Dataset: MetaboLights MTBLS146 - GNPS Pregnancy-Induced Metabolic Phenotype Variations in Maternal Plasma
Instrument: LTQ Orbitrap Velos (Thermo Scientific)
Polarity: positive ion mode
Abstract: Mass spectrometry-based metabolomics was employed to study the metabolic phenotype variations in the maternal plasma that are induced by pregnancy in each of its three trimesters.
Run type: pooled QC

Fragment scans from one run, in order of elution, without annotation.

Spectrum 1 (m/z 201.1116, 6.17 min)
111.120 / 273; 129.103 / 999; 147.093 / 70; 183.145 / 987

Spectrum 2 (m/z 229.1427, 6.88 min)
111.107 / 65; 129.101 / 378; 141.118 / 45; 147.096 / 440; 193.143 / 124; 211.166 / 999

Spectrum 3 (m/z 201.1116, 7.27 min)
111.071 / 286; 129.072 / 972; 147.095 / 63; 155.009 / 32; 183.101 / 999

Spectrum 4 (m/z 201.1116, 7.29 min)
101.079 / 51; 111.060 / 312; 129.110 / 999; 147.071 / 76; 183.072 / 955

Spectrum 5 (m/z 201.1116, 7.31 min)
101.088 / 44; 111.077 / 295; 129.048 / 999; 147.055 / 94; 183.062 / 988

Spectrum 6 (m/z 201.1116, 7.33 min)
101.086 / 40; 111.080 / 293; 129.080 / 999; 147.116 / 71; 155.039 / 32; 183.097 / 960

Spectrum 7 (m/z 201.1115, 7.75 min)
101.081 / 37; 111.075 / 298; 129.049 / 951; 147.061 / 65; 155.004 / 51; 183.082 / 999

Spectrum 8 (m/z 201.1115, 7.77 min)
101.067 / 42; 111.100 / 292; 129.075 / 953; 147.146 / 68; 155.061 / 47; 169.051 / 39
183.085 / 999

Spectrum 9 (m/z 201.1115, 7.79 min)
111.064 / 270; 129.049 / 947; 147.083 / 66; 155.032 / 54; 169.023 / 30; 183.102 / 999

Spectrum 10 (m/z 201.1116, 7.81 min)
101.120 / 38; 111.058 / 284; 129.054 / 924; 147.071 / 77; 155.109 / 44; 169.001 / 37
183.104 / 999

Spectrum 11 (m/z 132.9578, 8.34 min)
87.090 / 255; 88.985 / 999; 101.042 / 629; 105.096 / 158; 115.054 / 81

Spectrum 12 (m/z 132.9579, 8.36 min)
87.078 / 245; 88.035 / 112; 88.986 / 999; 90.061 / 80; 91.075 / 51; 97.066 / 36
101.049 / 584; 105.143 / 158; 115.065 / 68

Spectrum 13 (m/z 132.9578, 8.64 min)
87.044 / 206; 88.024 / 86; 88.934 / 999; 90.088 / 72; 100.977 / 698; 105.052 / 146
115.064 / 45

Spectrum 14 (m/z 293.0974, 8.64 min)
132.166 / 999; 134.131 / 30; 247.161 / 627; 261.143 / 32; 275.214 / 34

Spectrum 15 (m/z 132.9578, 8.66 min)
86.094 / 225; 87.068 / 248; 88.043 / 86; 88.994 / 999; 90.011 / 68; 101.033 / 677
105.070 / 142; 115.065 / 52

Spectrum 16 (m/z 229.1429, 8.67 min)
111.068 / 67; 129.101 / 358; 141.085 / 43; 147.071 / 422; 185.101 / 34; 193.115 / 119
197.104 / 35; 199.063 / 63; 211.127 / 999

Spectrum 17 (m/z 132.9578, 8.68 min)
87.098 / 272; 88.044 / 112; 88.973 / 999; 90.116 / 63; 97.071 / 31; 101.033 / 698
105.086 / 150; 115.058 / 88

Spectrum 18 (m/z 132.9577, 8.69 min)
87.104 / 243; 88.044 / 77; 89.027 / 999; 90.088 / 62; 101.028 / 632; 105.065 / 161
115.111 / 93

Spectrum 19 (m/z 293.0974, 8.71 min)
132.163 / 999; 247.158 / 654; 275.205 / 44

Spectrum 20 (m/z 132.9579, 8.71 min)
86.119 / 238; 87.050 / 260; 88.009 / 75; 88.965 / 999; 90.003 / 71; 91.060 / 38
97.071 / 32; 101.020 / 745; 105.052 / 148; 115.124 / 65

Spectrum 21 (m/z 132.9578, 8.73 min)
86.105 / 291; 87.097 / 310; 88.062 / 103; 88.976 / 999; 90.098 / 80; 100.995 / 701
105.089 / 161; 115.056 / 69

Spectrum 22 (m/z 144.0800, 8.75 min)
72.089 / 30; 85.105 / 49; 99.135 / 134; 100.017 / 46; 101.028 / 154; 102.084 / 110
111.090 / 93; 112.092 / 999; 116.140 / 305; 117.050 / 459; 118.153 / 59; 126.107 / 466
127.058 / 550; 128.160 / 48

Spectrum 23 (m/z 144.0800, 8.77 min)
74.102 / 39; 84.050 / 354; 99.099 / 283; 99.997 / 44; 101.032 / 119; 102.062 / 122
102.977 / 58; 109.071 / 59; 111.131 / 57; 114.124 / 44; 118.104 / 32; 125.993 / 490
127.060 / 999; 128.992 / 118

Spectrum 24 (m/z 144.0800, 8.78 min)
85.056 / 36; 100.102 / 40; 101.135 / 49; 102.131 / 118; 114.094 / 33; 116.156 / 101
117.068 / 381; 118.137 / 101; 126.157 / 274; 127.062 / 999; 129.107 / 51

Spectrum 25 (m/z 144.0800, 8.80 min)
60.045 / 53; 99.129 / 226; 101.102 / 51; 111.040 / 37; 112.104 / 198; 117.152 / 192
127.167 / 999

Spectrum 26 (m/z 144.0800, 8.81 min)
74.067 / 44; 85.089 / 44; 101.031 / 31; 112.146 / 243; 126.160 / 270; 127.031 / 999

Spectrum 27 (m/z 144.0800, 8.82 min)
99.121 / 236; 116.041 / 42; 117.154 / 517; 126.139 / 240; 127.022 / 999

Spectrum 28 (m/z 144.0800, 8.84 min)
70.101 / 31; 99.130 / 250; 100.086 / 41; 101.067 / 33; 116.126 / 114; 117.129 / 356
127.160 / 999

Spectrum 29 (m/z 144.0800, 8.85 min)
99.102 / 277; 102.987 / 30; 111.152 / 51; 112.109 / 156; 115.058 / 77; 117.146 / 178
126.106 / 142; 127.095 / 999

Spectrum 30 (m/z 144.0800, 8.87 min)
84.032 / 507; 97.098 / 56; 99.100 / 347; 112.078 / 425; 116.146 / 111; 117.077 / 508
126.122 / 283; 127.059 / 999; 128.076 / 36
